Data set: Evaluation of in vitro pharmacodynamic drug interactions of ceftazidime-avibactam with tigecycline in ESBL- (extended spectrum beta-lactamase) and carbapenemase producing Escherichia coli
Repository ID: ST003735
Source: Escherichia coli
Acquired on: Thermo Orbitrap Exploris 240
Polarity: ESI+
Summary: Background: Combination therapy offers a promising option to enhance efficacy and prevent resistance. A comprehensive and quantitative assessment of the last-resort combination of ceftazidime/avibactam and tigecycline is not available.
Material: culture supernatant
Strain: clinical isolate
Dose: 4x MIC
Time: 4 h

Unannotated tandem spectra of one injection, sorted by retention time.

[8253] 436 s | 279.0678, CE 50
Product m/z | INTENSITY
--- | ---
70.0650 | 999

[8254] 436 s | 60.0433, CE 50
Product m/z | INTENSITY
--- | ---
60.0443 | 999
43.8379 | 21
43.0178 | 253
42.0338 | 179

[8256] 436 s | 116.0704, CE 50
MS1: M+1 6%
Product m/z | INTENSITY
--- | ---
116.0705 | 221
70.0650 | 999

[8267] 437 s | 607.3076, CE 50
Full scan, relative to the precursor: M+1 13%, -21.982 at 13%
Product m/z | INTENSITY
--- | ---
470.4077 | 70
228.4120 | 999
93.4786 | 64
70.0653 | 122
69.8990 | 81

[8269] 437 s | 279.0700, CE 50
Product m/z | INTENSITY
--- | ---
70.0650 | 999

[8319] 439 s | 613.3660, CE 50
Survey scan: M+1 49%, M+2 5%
Product m/z | INTENSITY
--- | ---
599.6454 | 133
313.8571 | 116
127.0868 | 153
70.0651 | 999

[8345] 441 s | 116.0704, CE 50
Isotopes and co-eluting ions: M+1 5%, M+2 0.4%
Product m/z | INTENSITY
--- | ---
116.0705 | 215
70.0650 | 999

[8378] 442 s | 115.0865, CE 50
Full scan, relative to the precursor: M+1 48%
Product m/z | INTENSITY
--- | ---
115.0868 | 45
97.0759 | 26
70.0650 | 999

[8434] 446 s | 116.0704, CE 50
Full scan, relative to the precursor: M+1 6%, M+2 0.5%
Product m/z | INTENSITY
--- | ---
116.0705 | 196
70.0650 | 999

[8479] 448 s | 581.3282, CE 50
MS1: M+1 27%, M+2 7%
Product m/z | INTENSITY
--- | ---
392.4318 | 305
292.1662 | 999
278.1870 | 295
275.1389 | 810
136.0760 | 373
107.0493 | 465

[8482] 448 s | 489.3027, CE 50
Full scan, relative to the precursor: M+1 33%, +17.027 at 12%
Product m/z | INTENSITY
--- | ---
199.8859 | 286
93.9618 | 332
86.0964 | 530
72.0807 | 387
70.0651 | 999

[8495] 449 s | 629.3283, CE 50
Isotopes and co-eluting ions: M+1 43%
Product m/z | INTENSITY
--- | ---
228.4083 | 999
195.0874 | 637
178.2417 | 588
135.2325 | 702
101.1186 | 622

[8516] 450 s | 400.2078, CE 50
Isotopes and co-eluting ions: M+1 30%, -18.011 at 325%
Product m/z | INTENSITY
--- | ---
342.7832 | 280
269.1072 | 286
266.2224 | 271
225.1572 | 366
182.1204 | 286
141.1289 | 286
141.1014 | 347
135.9185 | 274
110.0715 | 348
86.0964 | 440
84.0807 | 999
70.0651 | 862

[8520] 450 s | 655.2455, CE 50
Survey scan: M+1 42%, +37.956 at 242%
Product m/z | INTENSITY
--- | ---
570.7850 | 188
534.9772 | 200
230.5448 | 191
228.4875 | 182
228.4294 | 999
228.3811 | 619
71.4478 | 179

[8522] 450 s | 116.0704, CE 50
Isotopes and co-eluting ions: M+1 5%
Product m/z | INTENSITY
--- | ---
116.0705 | 202
70.0650 | 999

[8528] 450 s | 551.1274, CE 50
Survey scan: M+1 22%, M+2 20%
Product m/z | INTENSITY
--- | ---
295.0456 | 999
251.0195 | 50
193.9978 | 114

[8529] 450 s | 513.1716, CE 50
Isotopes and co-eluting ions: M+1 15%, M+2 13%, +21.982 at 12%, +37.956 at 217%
Product m/z | INTENSITY
--- | ---
359.3925 | 64
228.4128 | 999
225.5624 | 52
184.6505 | 49
85.8007 | 62
71.0580 | 53
70.0651 | 58

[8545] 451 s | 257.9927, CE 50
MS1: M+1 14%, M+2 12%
Product m/z | INTENSITY
--- | ---
257.9926 | 711
103.1172 | 408
71.0687 | 524
70.0651 | 999

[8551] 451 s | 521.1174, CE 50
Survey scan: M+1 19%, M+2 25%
Product m/z | INTENSITY
--- | ---
398.7683 | 208
357.9016 | 207
295.0457 | 590
265.0342 | 999

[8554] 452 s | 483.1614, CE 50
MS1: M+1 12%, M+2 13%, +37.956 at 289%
Product m/z | INTENSITY
--- | ---
400.8410 | 227
333.9276 | 219
228.4592 | 323
228.4422 | 358
228.4064 | 999
174.3121 | 221
126.6324 | 210
96.5178 | 202

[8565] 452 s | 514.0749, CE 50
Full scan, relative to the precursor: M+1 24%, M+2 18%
Product m/z | INTENSITY
--- | ---
295.0461 | 999
257.9927 | 835
100.0987 | 379
82.9969 | 414

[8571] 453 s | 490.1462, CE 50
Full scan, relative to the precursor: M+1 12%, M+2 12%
Product m/z | INTENSITY
--- | ---
490.1482 | 963
228.4594 | 239
228.4137 | 999
118.0990 | 167
94.2763 | 150
68.6146 | 171
62.8496 | 153

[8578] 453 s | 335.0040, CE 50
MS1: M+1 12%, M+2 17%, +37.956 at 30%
Product m/z | INTENSITY
--- | ---
328.4004 | 96
274.2854 | 91
228.4226 | 999
205.9618 | 231
98.2470 | 87
82.3696 | 103

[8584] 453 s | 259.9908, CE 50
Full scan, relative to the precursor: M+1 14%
Product m/z | INTENSITY
--- | ---
228.4391 | 273
228.4075 | 999
85.0478 | 413
84.0807 | 177
84.0442 | 575
70.5118 | 108

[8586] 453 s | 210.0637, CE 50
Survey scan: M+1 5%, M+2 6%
Product m/z | INTENSITY
--- | ---
182.1295 | 855
80.5949 | 917
67.8736 | 999
63.9320 | 841
61.1434 | 836
52.1289 | 863

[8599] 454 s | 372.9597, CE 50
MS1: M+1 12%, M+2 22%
Product m/z | INTENSITY
--- | ---
372.9619 | 241
354.9480 | 323
243.9164 | 874
129.1026 | 302
86.0967 | 339
84.0807 | 999
70.0652 | 345

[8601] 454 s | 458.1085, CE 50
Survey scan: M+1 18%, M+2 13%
Product m/z | INTENSITY
--- | ---
414.0789 | 799
243.9182 | 999
175.9733 | 527
162.9812 | 522

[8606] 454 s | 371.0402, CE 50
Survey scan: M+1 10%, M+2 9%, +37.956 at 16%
Product m/z | INTENSITY
--- | ---
228.4302 | 999
228.3928 | 475
158.6750 | 324
129.1024 | 630
98.4659 | 258
84.0807 | 798
79.8148 | 275
74.7769 | 286
53.5666 | 328

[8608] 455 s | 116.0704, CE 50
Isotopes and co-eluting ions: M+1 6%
Product m/z | INTENSITY
--- | ---
116.0705 | 223
70.0650 | 999

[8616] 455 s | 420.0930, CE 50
Product m/z | INTENSITY
--- | ---
310.5074 | 55
306.5457 | 46
291.0487 | 82
259.0756 | 48
228.4179 | 999
83.5099 | 54
79.4589 | 52
59.6107 | 49
59.5075 | 45
58.2930 | 53

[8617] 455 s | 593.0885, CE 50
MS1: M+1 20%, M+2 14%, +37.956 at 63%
Product m/z | INTENSITY
--- | ---
520.5963 | 133
477.4353 | 146
252.4426 | 150
228.4244 | 999
126.3827 | 114
122.3479 | 110
70.2965 | 120

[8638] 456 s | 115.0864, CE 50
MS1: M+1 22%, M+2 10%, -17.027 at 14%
Product m/z | INTENSITY
--- | ---
115.0866 | 71
70.0650 | 999

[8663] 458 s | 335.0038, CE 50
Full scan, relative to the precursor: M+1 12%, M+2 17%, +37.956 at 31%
Product m/z | INTENSITY
--- | ---
228.4321 | 999
228.4000 | 552
200.1223 | 227
157.8355 | 237
94.6864 | 205
91.0556 | 192
64.7315 | 223

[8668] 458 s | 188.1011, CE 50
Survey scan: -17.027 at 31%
Product m/z | INTENSITY
--- | ---
153.0641 | 359
146.0599 | 546
142.0956 | 999
129.0640 | 837
125.0694 | 984
118.0653 | 374
101.0691 | 526
97.0744 | 864
86.0961 | 494

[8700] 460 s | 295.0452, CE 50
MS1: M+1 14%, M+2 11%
Product m/z | INTENSITY
--- | ---
228.6239 | 84
228.4178 | 695
136.0760 | 168
120.0807 | 999
105.6047 | 96
90.7837 | 82

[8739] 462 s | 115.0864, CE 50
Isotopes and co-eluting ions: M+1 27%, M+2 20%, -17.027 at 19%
Product m/z | INTENSITY
--- | ---
115.0865 | 53
70.0650 | 999

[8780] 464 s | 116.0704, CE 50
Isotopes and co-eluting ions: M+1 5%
Product m/z | INTENSITY
--- | ---
116.0705 | 201
70.0650 | 999

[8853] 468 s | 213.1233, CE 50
Product m/z | INTENSITY
--- | ---
213.1230 | 51
116.0705 | 106
70.0650 | 999

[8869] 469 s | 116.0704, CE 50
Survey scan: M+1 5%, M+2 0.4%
Product m/z | INTENSITY
--- | ---
116.0705 | 205
70.0651 | 999

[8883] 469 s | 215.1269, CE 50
Product m/z | INTENSITY
--- | ---
156.0850 | 54
128.0903 | 28
116.0704 | 24
72.0807 | 31
70.0650 | 999
